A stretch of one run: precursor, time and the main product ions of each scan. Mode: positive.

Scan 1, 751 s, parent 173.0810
171.106/15
157.151/4
153.114/4
131.170/7
130.166/100
114.096/13
105.047/5
99.085/6
94.071/5
85.063/8
74.049/54
71.072/11
69.057/7
57.047/25

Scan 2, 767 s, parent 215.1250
213.117/100
173.088/23
172.179/69
157.095/19
137.088/19
118.071/18
88.073/39
83.043/49
74.049/46
58.043/100
46.030/81

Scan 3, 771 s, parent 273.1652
271.191/56
258.119/7
198.125/6
182.100/4
180.090/100
168.089/6
167.082/35
106.068/8

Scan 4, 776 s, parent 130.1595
128.114/9
74.086/43
72.033/9
69.056/10
60.024/12
58.051/7
57.047/100
55.029/5

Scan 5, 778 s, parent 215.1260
213.240/22
213.156/14
213.117/74
196.178/18
172.178/100
114.095/18
100.075/15
99.046/13
91.054/11
81.064/26
74.086/24
72.069/25
69.056/18
57.047/72
46.031/54

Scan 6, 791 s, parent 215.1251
213.117/100
172.179/75
158.160/13
154.130/26
114.136/14
97.064/20
95.087/24
84.077/24
83.044/21
71.072/17
70.053/26
57.047/71
46.030/20

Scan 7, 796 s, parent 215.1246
213.118/100
172.178/67
123.122/11
95.087/17
88.072/12
83.042/22
71.074/32
58.043/70
46.030/32
44.997/22

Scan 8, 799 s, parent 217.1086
217.113/100
215.133/80

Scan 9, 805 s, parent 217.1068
215.133/100

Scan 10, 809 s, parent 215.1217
213.117/100
172.178/84
159.103/16
158.162/12
154.129/16
130.129/12
123.122/11
100.076/12
83.044/13
81.063/27
72.068/19
58.043/61
46.030/43

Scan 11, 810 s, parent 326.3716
187.233/12
186.230/100
184.215/15
98.985/8
85.097/5
59.028/12
57.046/11

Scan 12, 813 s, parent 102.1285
102.130/100
100.114/13
83.080/9
74.086/28
72.069/12
61.022/2
59.039/31
58.043/44
57.047/49
56.034/2
55.029/16

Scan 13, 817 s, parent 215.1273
213.118/88
172.181/32
159.103/15
118.072/19
97.065/16
91.052/18
84.076/15
71.072/27
67.039/13
58.043/100
46.031/41

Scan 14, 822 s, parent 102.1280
102.130/100
100.114/13
83.079/6
74.086/25
72.069/7
59.039/37
58.043/45
57.047/52
55.030/9
46.031/23

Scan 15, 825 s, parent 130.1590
128.150/6
74.086/42
72.069/6
69.056/7
60.024/7
58.051/4
57.047/100

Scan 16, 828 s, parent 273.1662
273.170/100
271.154/16
258.120/2
247.128/2
180.090/26
167.082/10
106.067/4

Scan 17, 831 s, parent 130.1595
128.150/6
74.086/43
72.069/7
69.056/11
62.911/5
60.024/11
58.051/7
57.047/100

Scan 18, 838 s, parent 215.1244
213.117/100
172.178/43
144.145/23
136.117/14
123.122/28
98.061/15
88.072/21
81.064/27
74.050/59
71.074/38
58.043/75
46.031/80

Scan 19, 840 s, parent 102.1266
102.129/100
100.114/17
83.080/6
74.086/21
72.069/14
59.039/32
58.043/27
57.047/60
55.029/22
46.030/19
44.998/3

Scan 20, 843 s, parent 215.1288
213.118/96
172.179/100
160.124/15
123.122/25
109.104/25
89.055/23
83.044/34
71.072/25
57.047/93
56.026/63
46.031/50

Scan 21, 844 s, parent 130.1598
128.150/6
74.086/31
72.069/7
72.033/6
69.056/10
62.911/6
60.024/8
58.051/6
57.047/100

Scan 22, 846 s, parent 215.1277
213.117/97
173.183/12
172.178/51
109.105/20
96.080/13
90.973/15
83.044/57
74.049/26
70.052/37
57.047/100
56.026/19
46.030/33

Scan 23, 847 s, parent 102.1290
102.129/100
100.114/13
83.080/5
74.086/27
72.070/9
60.024/8
59.039/26
57.047/42
46.031/19
44.997/2

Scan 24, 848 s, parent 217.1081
217.112/100
215.133/99

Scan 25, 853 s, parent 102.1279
102.130/100
100.114/18
83.080/7
74.086/19
72.069/5
60.023/7
59.039/33
57.047/49
55.030/12
46.031/23

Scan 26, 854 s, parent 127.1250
99.092/5
86.092/5
82.059/12
72.069/100
71.048/5
69.056/23
60.024/21
57.047/28
55.029/47
54.008/4
46.031/9

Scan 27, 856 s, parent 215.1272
213.117/60
173.183/13
172.179/49
132.994/12
123.123/14
103.035/11
95.087/13
83.043/41
71.073/22
57.047/100
46.030/25

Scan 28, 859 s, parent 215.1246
213.118/100
172.179/58
157.096/19
89.057/17
83.043/21
74.050/68
71.073/46
58.043/86
46.030/32
44.997/19

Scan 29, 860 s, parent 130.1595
128.150/5
128.114/7
74.086/35
72.069/8
69.056/6
60.024/6
59.039/7
57.047/100

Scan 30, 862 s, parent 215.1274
213.118/68
172.178/66
134.099/16
100.119/18
89.056/37
83.043/31
81.065/25
74.086/34
72.070/41
71.073/39
70.054/17
58.043/65
56.025/37
46.030/100
44.997/26

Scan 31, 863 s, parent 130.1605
128.150/7
121.972/5
74.086/37
72.069/10
62.911/9
60.024/8
58.051/4
57.047/100

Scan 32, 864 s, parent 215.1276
213.117/61
173.182/19
172.179/57
156.185/17
102.091/14
95.087/18
83.044/32
71.073/20
70.053/27
57.047/100
46.031/47

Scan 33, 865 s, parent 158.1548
123.123/15
102.130/62
102.093/10
100.114/5
100.049/4
99.045/71
85.060/17
81.063/5
59.047/4
58.043/100
54.993/6
46.030/6

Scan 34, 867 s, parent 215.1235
213.117/98
172.178/49
128.113/22
123.121/18
115.090/20
81.064/27
71.073/46
57.047/100
46.031/86

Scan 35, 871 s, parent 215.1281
213.117/100
198.133/12
173.183/13
172.181/48
154.134/12
123.124/12
90.061/22
83.043/46
74.049/21
71.074/41
58.043/59
57.047/59
46.031/46

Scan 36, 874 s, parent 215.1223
213.116/100
185.130/11
172.179/72
157.095/13
139.122/12
124.126/18
109.105/17
98.060/11
81.063/27
74.050/20
71.073/17
57.047/89
46.030/38

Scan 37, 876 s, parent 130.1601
128.114/4
74.086/36
72.069/5
69.056/6
60.024/7
57.047/100

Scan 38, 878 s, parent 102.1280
102.130/100
100.113/15
83.080/3
74.086/36
72.069/8
59.039/44
57.047/55
55.029/17
46.031/23

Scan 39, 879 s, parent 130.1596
128.151/6
128.114/5
86.092/4
74.086/33
72.069/9
69.056/13
62.911/7
60.024/12
58.043/6
57.047/100

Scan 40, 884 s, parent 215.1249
213.117/71
172.179/49
123.123/14
102.132/9
81.064/16
72.069/12
70.053/12
58.043/100
46.031/28

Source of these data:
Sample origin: Taonia atomaria
MS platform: LCMS-qTOF
Study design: Surface metabolites of the brown alga Taonia atomaria were extracted by a brief methanol dip as part of the EMBRC-France EMPREINTES project.
Preparation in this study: Algal surface extracted for 5 s in methanol; analysed by LC-qTOF mass spectrometry.
Sample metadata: material: algal surface extract; extract: methanol, 5 s surface dip
Study: Taonia atomaria EMPREINTES project
